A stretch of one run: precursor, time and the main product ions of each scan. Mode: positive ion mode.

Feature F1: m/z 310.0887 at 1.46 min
Product m/z | abundance
225.9562 | 999
240.9994 | 944
227.0232 | 880
293.2110 | 862
121.0286 | 666
136.0622 | 634
190.0393 | 602
67.0544 | 583
286.0859 | 555
55.9347 | 551

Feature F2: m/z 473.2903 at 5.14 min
Product m/z | abundance
473.2943 | 999
309.6628 | 337
215.1433 | 335
81.0699 | 278
437.2710 | 272
97.0650 | 253
107.0856 | 243
455.2881 | 236
95.0857 | 220
85.0648 | 220

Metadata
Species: Alternaria
Mass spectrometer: Q Exactive
Method: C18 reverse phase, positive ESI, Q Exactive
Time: 3 weeks
Extract: ethyl acetate
Material: fungal culture extract
Project: Chemical and Genetic Fungal Diversity
